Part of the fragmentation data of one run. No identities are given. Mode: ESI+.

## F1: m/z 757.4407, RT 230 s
120.0827	344
187.1055	289
199.1798	659
227.1730	254
229.1185	276
229.1628	215
270.1797	332
286.1392	561
341.2200	260
342.2025	999
343.2056	258
371.2261	223
385.2066	461
399.2217	682
400.2182	242
416.2494	336
427.2935	673
431.2149	235
455.2916	362
456.2452	285
498.2912	563
499.2939	414
512.3107	289
569.3263	483
571.3244	362
611.3752	606
682.4102	414
757.4419	774

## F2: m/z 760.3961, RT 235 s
136.0773	326
159.0893	243
245.0905	367
262.1185	254
262.1457	225
287.1373	374
329.1767	328
368.1923	293
375.1969	240
386.2005	260
387.2037	378
400.2208	691
458.2511	264
471.2937	450
472.2942	232
481.2829	221
499.2860	999
500.2805	348
501.2812	225
515.2453	258
519.2531	251
520.2642	223
586.3060	254
657.3711	256
667.3590	223
685.3657	520
686.3704	234
760.4006	765

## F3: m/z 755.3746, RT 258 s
120.0822	321
148.9281	195
177.1171	197
183.1482	266
186.1216	550
187.1122	218
207.1085	172
214.1190	715
229.1170	229
243.1395	206
247.1398	215
259.1010	307
277.1190	433
278.1210	261
286.1721	174
295.1272	321
317.1745	245
361.1904	999
362.1930	176
376.1912	392
387.2002	183
415.1786	229
415.2184	206
432.2571	316
437.1849	209
461.2491	360
560.2639	341
755.3785	183

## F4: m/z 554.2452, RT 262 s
77.0241	99
86.0971	124
98.0639	112
110.0749	119
114.0932	104
120.0809	99
132.1064	95
176.1526	101
185.1666	101
189.1369	98
202.1078	109
213.1561	163
217.1403	99
217.9612	109
269.1387	99
309.2154	114
339.1135	99
390.6892	98
463.1495	99
495.2192	127
510.2435	104
518.2340	183
518.3200	96
536.2311	274
537.2418	166
545.7335	104
546.2816	103
554.2438	999

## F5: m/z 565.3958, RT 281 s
115.0850	45
116.0783	41
119.0682	47
120.0781	66
129.1057	40
143.0870	43
147.1144	45
159.0954	43
175.1183	86
197.9614	41
271.2042	50
277.2148	53
284.1919	40
300.1774	43
324.1251	42
328.1638	45
330.1581	41
337.2522	53
357.1455	40
386.1026	53
448.2313	44
467.2579	46
517.2056	51
521.2505	43
523.4858	43
547.3782	81
562.2705	42
565.3949	999

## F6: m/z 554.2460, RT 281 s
85.0840	117
110.0720	262
110.0886	123
121.8323	119
127.1236	112
129.1012	334
159.0938	121
188.1135	117
196.9307	121
216.0933	123
224.1801	114
225.1216	117
229.1584	123
250.1105	117
269.1038	163
309.1112	116
320.9478	114
346.1974	121
413.2594	116
459.0528	112
462.2701	139
484.2463	157
502.2587	237
520.2693	222
536.2337	191
537.2421	164
538.2944	228
554.2447	999

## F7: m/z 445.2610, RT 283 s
86.0984	289
107.0515	194
136.0746	270
136.0982	218
149.9951	163
156.0811	170
159.0937	310
185.0913	165
188.0699	254
199.1796	472
205.0938	265
227.1742	566
229.9882	155
261.1253	270
272.9781	199
274.9852	194
302.1492	999
303.1526	262
312.2237	155
326.2403	721
335.0922	163
346.2086	165
360.0251	168
397.3162	417
406.7449	197
416.2166	186
423.3030	220
428.2209	157

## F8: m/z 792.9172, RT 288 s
104.0665	155
187.1074	168
326.1719	160
345.2661	163
355.2622	173
417.2516	185
448.2271	140
462.2638	999
462.3639	143
463.2713	145
464.2870	148
480.2782	348
481.2886	390
498.2858	663
499.2890	346
500.2839	245
516.3048	601
533.3204	195
538.2194	138
538.2755	871
539.2880	318
540.2797	190
554.2519	235
555.2491	140
557.2352	180
557.3074	165
633.0082	143
648.3288	215

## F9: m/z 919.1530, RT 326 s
118.0835	537
246.1372	505
246.1684	623
247.1399	494
250.1421	483
277.1190	591
284.2022	462
307.1505	462
321.3969	494
358.9023	526
374.1931	494
422.2284	774
423.0662	505
435.3216	440
499.2633	655
501.1973	612
506.1179	569
508.8943	505
701.1577	548
749.3688	537
801.1677	559
804.8912	494
816.4371	559
844.2516	569
847.9290	473
881.4564	473
912.2864	999
917.4452	451

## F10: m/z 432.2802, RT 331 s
93.0723	643
111.0731	677
139.1154	551
141.0612	999
141.1013	597
157.1033	562
168.1465	528
169.1042	643
189.0525	781
214.9901	528
215.1737	608
225.1214	631
229.1598	666
269.0804	735
269.1685	620
271.1550	562
273.1160	804
276.1499	528
278.8719	528
288.8654	540
290.8859	562
300.9388	528
303.1741	528
324.9056	551
345.1772	608
352.1217	735
360.1004	781
432.2815	850

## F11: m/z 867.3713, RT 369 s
183.1198	63
203.1004	112
217.1644	58
230.1211	60
231.1656	61
270.1449	55
297.1477	68
315.0850	64
329.0541	73
374.1201	68
402.0922	55
437.1965	118
438.1964	63
449.2971	59
453.1670	999
454.1712	273
455.1751	106
456.1473	60
456.8285	56
456.9984	54
457.2109	57
466.2491	62
514.7948	56
607.3425	56
685.0655	58
715.2928	55
744.4036	59
747.0798	56

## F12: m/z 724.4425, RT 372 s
104.1050	80
124.9456	84
141.0660	84
181.1078	91
184.1163	69
202.0348	122
204.0998	68
216.1050	68
230.1179	81
232.9702	72
307.1572	81
309.1994	68
315.0353	76
337.2718	65
340.7965	102
421.2035	65
437.1926	999
438.1937	380
439.2003	138
439.2536	65
440.1957	79
454.2188	69
530.1334	87
551.1286	88
552.1339	66
608.0476	69
675.8350	66
709.2708	68

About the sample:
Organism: Mus musculus
Acquired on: maXis
Preparation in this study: Frozen duodenum extracted with methanol-water (7:3); reverse-phase C18 LC-MS on a Bruker maXis impact HD, electrospray positive mode.
Extract: methanol-water (7:3)
Method: C18 reverse phase, ESI positive, maXis impact HD
Genotype: specific pathogen free
Material: duodenum tissue
Study: GF vs. SPF Mouse Duodenum
